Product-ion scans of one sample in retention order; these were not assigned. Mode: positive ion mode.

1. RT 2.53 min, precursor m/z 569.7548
#mass | rel. int.
70.0669 | 6.8
86.0970 | 6.8
197.1269 | 6.8
213.0872 | 11.2
215.1389 | 51.9
230.1134 | 100.0
231.1163 | 12.8
243.1337 | 23.4
255.1431 | 8.8
329.1822 | 8.0

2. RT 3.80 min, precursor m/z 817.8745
#mass | rel. int.
159.0905 | 22.6
175.1189 | 16.0
474.2307 | 100.0
475.2326 | 21.6
573.2986 | 19.4
743.4020 | 30.9
775.8527 | 18.2
776.3533 | 23.4
790.8599 | 41.5
791.3624 | 36.7

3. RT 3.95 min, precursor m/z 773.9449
#mass | rel. int.
126.0219 | 17.7
337.2526 | 18.7
338.2569 | 5.1
355.2635 | 12.9
462.2669 | 47.8
463.2711 | 15.4
480.2776 | 100.0
481.2805 | 33.0
482.2786 | 10.1
498.2882 | 6.9

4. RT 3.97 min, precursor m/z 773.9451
#mass | rel. int.
126.0217 | 25.6
337.2524 | 18.4
338.2550 | 5.1
355.2628 | 14.6
462.2667 | 46.9
463.2700 | 15.0
480.2774 | 100.0
481.2802 | 32.1
482.2788 | 9.8
498.2877 | 9.9

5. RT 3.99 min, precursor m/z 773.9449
#mass | rel. int.
126.0216 | 30.7
319.2415 | 5.0
337.2523 | 19.0
355.2635 | 14.9
462.2669 | 49.9
463.2707 | 14.3
480.2776 | 100.0
481.2808 | 33.4
482.2788 | 9.6
498.2879 | 12.1

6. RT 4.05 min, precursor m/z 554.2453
#mass | rel. int.
86.0961 | 13.3
120.0801 | 16.2
183.1501 | 12.2
211.1446 | 28.2
215.1402 | 9.3
229.1551 | 42.0
536.2358 | 33.2
537.2395 | 8.3
552.2303 | 30.7
554.2454 | 100.0

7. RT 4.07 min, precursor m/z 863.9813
#mass | rel. int.
187.1073 | 100.0
188.1100 | 7.8
227.1030 | 8.6
383.2283 | 13.6
509.7523 | 14.5
559.2849 | 19.9
559.7864 | 9.6
615.8269 | 9.0
672.3644 | 7.7
792.4020 | 13.6

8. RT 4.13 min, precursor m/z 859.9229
#mass | rel. int.
203.1384 | 69.2
209.1025 | 51.8
217.1340 | 72.5
245.1289 | 52.7
580.2543 | 49.9
628.7806 | 100.0
629.2819 | 71.1
702.3129 | 64.5
702.8169 | 52.4
758.8549 | 52.7

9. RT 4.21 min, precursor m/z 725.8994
#mass | rel. int.
197.1279 | 11.8
245.1129 | 100.0
246.1169 | 12.0
296.1956 | 16.7
342.1788 | 11.2
395.2655 | 10.1
455.2661 | 13.1
525.3047 | 10.2
583.3226 | 31.7
624.3716 | 16.2

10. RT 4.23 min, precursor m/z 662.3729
#mass | rel. int.
120.0803 | 11.7
215.1389 | 8.9
245.1128 | 100.0
246.1150 | 13.6
298.1754 | 24.7
342.1807 | 17.3
397.2443 | 29.5
455.2639 | 15.5
496.3112 | 25.7
583.3212 | 17.5

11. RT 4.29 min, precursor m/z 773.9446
#mass | rel. int.
319.2418 | 4.7
337.2523 | 23.1
338.2558 | 6.0
462.2673 | 100.0
463.2705 | 32.3
464.2692 | 9.0
480.2776 | 30.5
481.2817 | 9.8
498.2881 | 13.8
516.2986 | 4.2

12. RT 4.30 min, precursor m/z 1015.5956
#mass | rel. int.
337.2526 | 15.3
462.2669 | 100.0
463.2712 | 28.9
464.2708 | 9.5
480.2784 | 45.5
481.2807 | 13.1
482.2796 | 5.0
498.2878 | 23.6
499.2906 | 6.9
516.2999 | 8.9

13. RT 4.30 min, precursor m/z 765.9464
#mass | rel. int.
337.2525 | 24.9
338.2559 | 7.1
462.2670 | 100.0
463.2696 | 33.2
464.2768 | 14.1
480.2780 | 27.3
481.2809 | 8.8
498.2899 | 9.9

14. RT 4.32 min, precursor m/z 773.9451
#mass | rel. int.
319.2423 | 4.9
337.2525 | 23.4
338.2556 | 5.7
462.2673 | 100.0
463.2701 | 32.2
464.2682 | 8.5
480.2773 | 30.7
481.2811 | 9.8
498.2881 | 13.9
499.2917 | 4.3

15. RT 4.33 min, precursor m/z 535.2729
#mass | rel. int.
148.0036 | 32.5
337.2522 | 49.6
338.2567 | 13.0
413.2666 | 14.3
462.2675 | 100.0
463.2708 | 31.8
484.2488 | 20.1
500.2139 | 18.3
502.2581 | 15.3
518.2254 | 13.8

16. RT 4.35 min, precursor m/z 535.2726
#mass | rel. int.
148.0037 | 37.4
319.2414 | 12.7
337.2526 | 47.2
395.2551 | 13.9
413.2655 | 15.6
462.2670 | 100.0
463.2699 | 29.4
484.2469 | 23.2
500.2132 | 14.0
502.2591 | 14.4

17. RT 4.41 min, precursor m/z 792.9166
#mass | rel. int.
319.2450 | 11.8
337.2515 | 26.4
462.2675 | 100.0
463.2705 | 30.7
480.2792 | 20.8
500.2128 | 22.2
518.2244 | 14.7
520.2727 | 13.3
538.2796 | 16.1
554.2425 | 12.2

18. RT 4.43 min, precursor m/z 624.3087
#mass | rel. int.
477.9881 | 4.3
540.0059 | 10.3
622.0284 | 100.0

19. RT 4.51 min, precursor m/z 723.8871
#mass | rel. int.
200.1388 | 16.5
217.1182 | 100.0
218.1208 | 14.5
227.1747 | 4.2
228.1341 | 26.1
341.2174 | 27.4
342.2214 | 5.3
454.3023 | 9.0
488.2900 | 5.4
714.4583 | 4.1

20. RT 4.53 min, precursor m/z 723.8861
#mass | rel. int.
86.0988 | 14.7
200.1416 | 24.0
217.1185 | 100.0
218.1212 | 9.8
228.1323 | 23.1
229.1560 | 11.3
261.1590 | 7.9
341.2197 | 24.9
342.2177 | 7.6
454.3031 | 11.5

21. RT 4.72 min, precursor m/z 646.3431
#mass | rel. int.
104.0535 | 6.1
185.1280 | 6.1
215.1384 | 100.0
216.1409 | 17.1
258.1074 | 6.2
389.1456 | 8.0
405.1794 | 6.5
555.2310 | 32.2
556.2334 | 7.2
573.2693 | 5.7

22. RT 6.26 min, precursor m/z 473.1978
#mass | rel. int.
95.0882 | 4.4
119.0853 | 4.4
172.9516 | 5.1
306.2806 | 24.4
337.2094 | 8.6
337.2731 | 100.0
387.1570 | 7.4
405.1667 | 16.3
423.1721 | 15.7
473.1982 | 18.3

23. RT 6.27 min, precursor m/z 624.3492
#mass | rel. int.
540.0071 | 10.3
622.0292 | 100.0

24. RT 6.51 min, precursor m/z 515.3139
#mass | rel. int.
86.0975 | 6.1
104.1069 | 31.5
146.9818 | 17.1
184.0737 | 10.8
313.2746 | 29.8
314.2759 | 5.9
459.2487 | 100.0
460.2529 | 17.6
475.2100 | 4.8
478.3333 | 8.0

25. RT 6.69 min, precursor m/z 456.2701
#mass | rel. int.
89.0606 | 4.1
121.0652 | 4.6
313.2716 | 4.7
431.2468 | 3.7
432.2544 | 3.5
453.2596 | 35.1
453.7636 | 24.6
454.2644 | 14.9
454.7651 | 3.0
456.2693 | 100.0

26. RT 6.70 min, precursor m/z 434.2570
#mass | rel. int.
207.0515 | 17.3
251.0771 | 17.6
266.2828 | 31.8
277.0983 | 15.2
409.2305 | 9.8
409.7330 | 12.4
431.2473 | 100.0
431.7508 | 73.8
432.2549 | 20.7
434.2573 | 82.9

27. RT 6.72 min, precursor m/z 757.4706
#mass | rel. int.
641.3569 | 0.8
757.4705 | 100.0

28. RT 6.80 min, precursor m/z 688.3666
#mass | rel. int.
120.0446 | 8.8
166.0494 | 98.9
167.0535 | 9.2
184.0594 | 9.5
196.0602 | 44.8
214.0704 | 77.3
232.0810 | 36.9
341.3049 | 100.0
342.3079 | 23.1
604.3235 | 17.7

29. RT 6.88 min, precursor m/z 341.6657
#mass | rel. int.
136.9304 | 58.0
154.9421 | 100.0
172.9521 | 68.1
190.9629 | 40.9
210.9662 | 33.6
215.9949 | 28.0
228.9775 | 63.0
239.9932 | 48.5
246.9902 | 32.9
258.0048 | 45.9

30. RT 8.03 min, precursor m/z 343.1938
#mass | rel. int.
123.0162 | 4.5
201.0437 | 4.0
263.0951 | 4.6
343.1959 | 100.0

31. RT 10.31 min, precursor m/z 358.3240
#mass | rel. int.
161.0971 | 5.3
203.1425 | 15.5
217.1613 | 4.8
219.1746 | 100.0
220.1781 | 18.9
273.2216 | 9.7
343.3006 | 7.6

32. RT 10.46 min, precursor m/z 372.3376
#mass | rel. int.
175.1110 | 5.7
217.1593 | 17.5
218.1614 | 4.1
233.1893 | 100.0
234.1936 | 14.4

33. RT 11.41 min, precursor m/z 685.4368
#mass | rel. int.
190.8998 | 3.4
685.4367 | 100.0

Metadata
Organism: Mus musculus
Acquired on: impact
Preparation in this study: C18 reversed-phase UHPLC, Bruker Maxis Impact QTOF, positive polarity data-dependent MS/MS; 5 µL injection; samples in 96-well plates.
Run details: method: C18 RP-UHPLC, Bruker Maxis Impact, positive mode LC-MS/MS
